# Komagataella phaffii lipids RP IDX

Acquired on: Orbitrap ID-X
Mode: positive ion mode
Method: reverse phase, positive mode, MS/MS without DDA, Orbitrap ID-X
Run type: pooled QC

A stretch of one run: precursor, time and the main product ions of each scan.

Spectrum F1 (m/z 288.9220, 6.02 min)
171.1381 100
220.9349 64
90.9762 28
98.8887 14
150.1328 11
202.0777 3

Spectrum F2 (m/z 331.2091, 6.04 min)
331.2104 100
80.9475 48
167.0244 13
202.0777 4

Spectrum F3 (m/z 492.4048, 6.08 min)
74.0962 100
173.4469 16
160.7453 11
82.5951 10
73.7210 10
202.0777 4

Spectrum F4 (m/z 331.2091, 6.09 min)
331.2096 100
80.9475 44
124.9340 16
102.0064 13
202.0777 5

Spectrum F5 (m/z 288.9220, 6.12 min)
171.1380 100
220.9348 67
90.9764 40
147.0952 16
67.9715 11
202.0777 4

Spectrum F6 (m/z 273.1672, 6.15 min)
273.1672 100
173.4324 34
90.9764 30
173.4487 29
204.5643 17
218.3165 15
202.0777 6

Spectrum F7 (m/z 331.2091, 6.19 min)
331.2097 100
80.9476 55
82.9452 17
281.7207 16
202.0777 5

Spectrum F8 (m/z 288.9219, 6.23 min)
171.1379 100
220.9345 54
90.9763 28
147.1093 18
147.0970 15
236.1704 11
202.0777 3

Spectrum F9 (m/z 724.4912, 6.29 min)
595.4736 100
147.1086 11
147.0964 9
393.0909 8
169.8102 8
467.1020 8
171.1986 7
85.0801 7

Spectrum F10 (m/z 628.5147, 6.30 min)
133.0851 100
273.8944 71
152.8164 64
202.0777 25

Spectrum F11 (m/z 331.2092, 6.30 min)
331.2105 100
80.9475 59
185.9799 16
298.3364 15
202.0777 5

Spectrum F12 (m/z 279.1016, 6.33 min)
80.9475 100
167.0852 76
195.0806 74
223.0753 69
213.2521 19
150.1235 16
202.0777 5

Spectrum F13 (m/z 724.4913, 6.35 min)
595.4734 100
485.7738 14
549.1182 13
301.2132 12
124.9449 11
202.0777 4

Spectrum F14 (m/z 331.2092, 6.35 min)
331.2099 100
80.9475 52
82.9447 21
147.1015 18
150.1926 14
135.0102 13
202.0777 4

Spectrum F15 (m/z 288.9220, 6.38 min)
171.1379 100
220.9346 65
90.9763 38
100.8680 11
69.9022 10
202.0777 3

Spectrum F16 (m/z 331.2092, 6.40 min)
331.2096 100
80.9474 39
82.9444 21
147.1043 20
270.0235 14
147.0903 13
92.9916 13
202.0777 4

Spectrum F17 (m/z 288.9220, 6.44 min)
171.1377 100
220.9348 59
90.9763 27
251.0382 11
147.0966 9
202.0777 3

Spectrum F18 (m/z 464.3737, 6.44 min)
147.0969 100
147.1090 96
328.0203 67
202.0777 22

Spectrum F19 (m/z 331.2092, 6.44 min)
331.2097 100
80.9476 49
82.9447 16
63.9676 12
133.9241 12
202.0777 4

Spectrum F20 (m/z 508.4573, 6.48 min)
491.4325 100
508.4558 17
74.0961 8
393.2896 6
325.0367 6
243.8647 6

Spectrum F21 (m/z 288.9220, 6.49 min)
171.1379 100
220.9347 55
90.9763 30
70.0040 11
97.9526 10
202.0777 3

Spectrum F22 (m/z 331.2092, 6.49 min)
331.2106 100
80.9475 60
147.1048 19
111.9745 15
137.9615 15
149.1830 14
202.0777 5

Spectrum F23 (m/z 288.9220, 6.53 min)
171.1379 100
220.9348 65
90.9764 38
147.1066 18
118.1548 14
279.1573 13
202.0777 4

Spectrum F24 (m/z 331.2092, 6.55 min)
331.2100 100
80.9475 33
147.1077 18
147.0958 17
244.2122 13
190.9601 12
202.0777 4

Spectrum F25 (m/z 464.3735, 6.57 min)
173.4310 100
419.3162 86
173.4483 69
147.1075 42
150.8001 40
131.7780 39
75.7640 38
202.0777 15

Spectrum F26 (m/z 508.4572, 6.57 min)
491.4314 100
147.1072 16
74.0961 15
147.1205 12
304.9445 10
316.0589 9
153.1423 9
202.0777 4

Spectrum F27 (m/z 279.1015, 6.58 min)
251.0702 100
80.9475 76
223.0752 36
149.0230 33
147.1035 18
130.9940 10
202.0777 3

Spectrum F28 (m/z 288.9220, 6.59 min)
171.1378 100
220.9347 62
90.9764 44
147.0991 23
147.1118 19
147.0864 12
202.0777 4

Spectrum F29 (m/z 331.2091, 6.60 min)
331.2104 100
80.9475 36
166.0529 18
262.7602 14
202.0777 5

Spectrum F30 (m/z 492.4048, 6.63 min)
74.0961 100
123.8681 14
147.1057 13
202.0777 4
